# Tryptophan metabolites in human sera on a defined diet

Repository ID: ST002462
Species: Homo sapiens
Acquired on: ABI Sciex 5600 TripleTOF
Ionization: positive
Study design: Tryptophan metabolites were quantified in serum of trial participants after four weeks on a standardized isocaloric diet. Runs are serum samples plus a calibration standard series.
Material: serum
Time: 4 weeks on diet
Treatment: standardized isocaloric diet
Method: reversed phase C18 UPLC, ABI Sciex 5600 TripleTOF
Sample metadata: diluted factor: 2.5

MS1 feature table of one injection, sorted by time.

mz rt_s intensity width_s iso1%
361.212 1081 3.5e2 9 -
223.194 1081 2.3e2 28 -
363.208 1081 1.9e2 12 -
479.453 1081 1.9e2 32 -
167.124 1081 1.7e2 9 -
181.142 1081 1.6e2 9 -
341.347 1081 1.1e2 28 -
457.407 1083 5.9e2 25 -
451.361 1083 3.8e2 9 -
341.136 1083 2.7e2 90 -
477.451 1083 2.6e2 21 -
413.372 1083 2.5e2 14 -
469.447 1083 2.4e2 23 -
384.373 1083 2.4e2 124 -
395.384 1083 2.3e2 30 -
300.181 1083 2.0e2 177 -
234.118 1083 1.5e2 39 -
381.400 1083 1.5e2 9 -
365.183 1083 1.4e2 30 -
354.346 1086 3.5e2 25 -
465.405 1088 5.3e2 37 26
230.201 1088 5.1e2 9 21
236.191 1088 4.9e2 9 -
445.386 1088 4.8e2 14 -
212.188 1088 3.4e2 11 -
348.329 1088 3.3e2 9 -
197.175 1088 3.2e2 14 -
475.438 1088 3.1e2 16 -
397.432 1088 2.4e2 16 -
492.441 1088 2.3e2 14 -
327.238 1088 1.7e2 16 -
389.311 1088 1.4e2 64 -
405.321 1088 1.4e2 25 -
195.158 1088 1.3e2 18 -
177.146 1090 1.0e3 14 -
482.432 1090 4.9e2 23 59
339.386 1090 2.8e2 32 -
373.314 1090 1.8e2 21 -
384.838 1090 1.7e2 51 -
262.181 1090 8.3e1 30 -
355.115 1090 7.0e1 14 -
381.299 1093 7.4e2 32 40
256.293 1093 6.4e2 34 -
315.293 1093 5.9e2 46 44
345.334 1093 3.8e2 51 -
378.798 1093 3.7e2 34 -
379.298 1093 2.9e2 41 -
381.795 1093 2.9e2 23 -
382.298 1093 2.7e2 25 -
473.415 1093 2.5e2 60 -
452.452 1093 2.0e2 18 -
224.197 1093 1.9e2 16 -
393.257 1093 1.6e2 14 -
242.312 1093 1.3e2 48 -
96.968 1093 6.9e1 32 -
401.814 1095 4.4e2 62 53
343.242 1095 2.5e2 32 -
301.275 1095 1.5e2 34 -
308.330 1095 1.5e2 9 -
364.328 1095 1.4e2 28 -
476.773 1095 1.2e2 14 -
239.113 1095 9.7e1 25 -
338.383 1097 7.6e2 48 -
400.814 1097 7.5e2 55 -
447.393 1097 6.6e2 46 41
430.363 1097 4.8e2 21 32
363.321 1097 3.9e2 44 44
383.837 1097 3.6e2 39 76
458.411 1097 2.1e2 21 -
294.268 1097 1.5e2 18 -
317.305 1097 5.0e1 23 -
482.098 1099 4.9e2 37 -
308.786 1099 1.5e2 41 -
349.325 1099 1.0e2 32 -
61.012 1099 6.8e1 23 -
381.421 1102 2.2e2 21 -
401.318 1104 4.9e2 46 -
258.128 1104 8.3e1 16 -
86.103 1104 6.4e1 28 -
339.329 1106 9.8e2 11 35
322.302 1106 8.9e2 30 42
265.283 1106 6.6e2 14 -
393.250 1106 4.2e2 9 -
415.324 1106 4.2e2 57 -
299.293 1106 3.8e2 39 -
324.366 1106 2.5e2 16 -
334.201 1106 2.3e2 11 -
297.280 1106 1.6e2 37 -
417.350 1106 8.9e1 18 -
257.278 1106 8.1e1 21 -
326.416 1106 7.9e1 30 -
325.251 1109 9.8e2 11 27
337.209 1109 9.0e2 11 31
303.265 1109 8.0e2 9 -
211.192 1109 7.5e2 14 -
197.175 1109 6.6e2 9 -
352.837 1109 6.5e2 51 -
225.210 1109 6.2e2 9 -
193.180 1109 5.4e2 9 -
185.173 1109 5.4e2 9 -
179.162 1109 5.4e2 9 -
207.197 1109 4.9e2 9 -
199.191 1109 4.9e2 11 -
183.157 1109 4.8e2 9 -
111.127 1109 4.6e2 9 -
171.156 1109 4.5e2 11 -
139.162 1109 4.4e2 9 -
125.144 1109 4.2e2 9 -
97.110 1109 3.7e2 9 -
153.179 1109 3.5e2 9 -
165.144 1109 3.5e2 16 -
319.233 1109 3.4e2 11 -
189.184 1109 3.1e2 9 -
169.139 1109 3.1e2 16 -
157.139 1109 3.0e2 9 -
221.251 1109 2.8e2 9 -
181.177 1109 2.8e2 9 -
175.166 1109 2.8e2 11 -
167.160 1109 2.5e2 11 -
153.143 1109 2.1e2 14 -
357.191 1109 2.1e2 48 -
163.164 1109 2.1e2 14 -
179.198 1109 2.1e2 9 -
143.121 1109 2.0e2 16 -
226.210 1109 1.9e2 16 -
165.181 1109 1.9e2 9 -
149.148 1109 1.9e2 9 -
352.214 1109 1.9e2 9 -
155.123 1109 1.7e2 11 -
161.149 1109 1.7e2 14 -
151.127 1109 1.7e2 18 -
221.214 1109 1.7e2 11 -
147.132 1109 1.5e2 16 -
83.092 1109 1.5e2 9 -
133.114 1109 1.5e2 16 -
167.197 1109 1.2e2 9 -
123.129 1109 1.2e2 21 -
51.013 1109 9.8e1 23 -
137.146 1109 9.4e1 18 -
56.015 1109 5.1e1 23 -
236.264 1111 2.4e2 11 -
135.130 1111 1.3e2 23 -
400.312 1111 1.2e2 48 -
255.262 1111 1.1e2 55 -
278.246 1111 1.1e2 48 -
327.217 1111 9.7e1 28 -
150.040 1111 8.6e1 18 -
217.221 1111 6.9e1 11 -
381.799 1113 1.9e2 28 -
365.345 1113 1.1e2 28 -
223.192 1113 8.8e1 21 -
282.313 1116 9.7e2 9 -
445.386 1116 3.4e2 30 -
477.456 1116 3.3e2 9 -
385.355 1116 2.8e2 30 -
366.418 1116 2.5e2 44 -
393.256 1116 2.3e2 9 -
420.371 1116 2.0e2 46 -
457.409 1116 1.7e2 30 -
493.449 1116 1.5e2 44 -
354.343 1116 1.2e2 30 -
433.384 1116 1.2e2 11 -
394.346 1116 8.5e1 18 -
267.299 1116 6.0e1 18 -
437.465 1118 3.9e2 9 -
421.383 1118 3.4e2 18 -
368.387 1118 1.9e2 23 -
417.424 1118 1.7e2 57 -
273.199 1118 1.3e2 39 -
157.100 1118 7.4e1 32 -
102.100 1118 6.6e1 14 -
52.009 1118 5.8e1 18 -
315.212 1120 1.8e2 64 -
115.104 1120 8.9e1 28 -
163.093 1120 6.2e1 11 -
108.090 1122 6.1e2 37 -
433.421 1122 2.1e2 41 -
391.404 1122 1.8e2 34 -
401.389 1122 1.1e2 23 -
74.065 1122 1.1e2 67 -
185.134 1122 1.0e2 51 -
158.170 1122 9.6e1 21 -
336.366 1122 8.3e1 16 -
103.964 1125 2.3e2 7 -
329.811 1125 1.6e2 32 -
215.149 1125 1.3e2 44 -
495.467 1127 4.1e2 34 48
451.434 1127 2.7e2 14 -
405.423 1127 1.9e2 37 -
318.271 1127 1.3e2 37 -
435.432 1127 1.1e2 14 -
280.195 1127 9.4e1 37 -
92.044 1127 8.3e1 60 -
347.334 1127 7.7e1 14 -
431.406 1129 5.7e2 18 35
371.404 1129 2.8e2 48 -
368.384 1129 2.3e2 41 -
395.436 1129 1.6e2 34 -
465.409 1129 1.2e2 28 -
314.189 1129 9.3e1 25 -
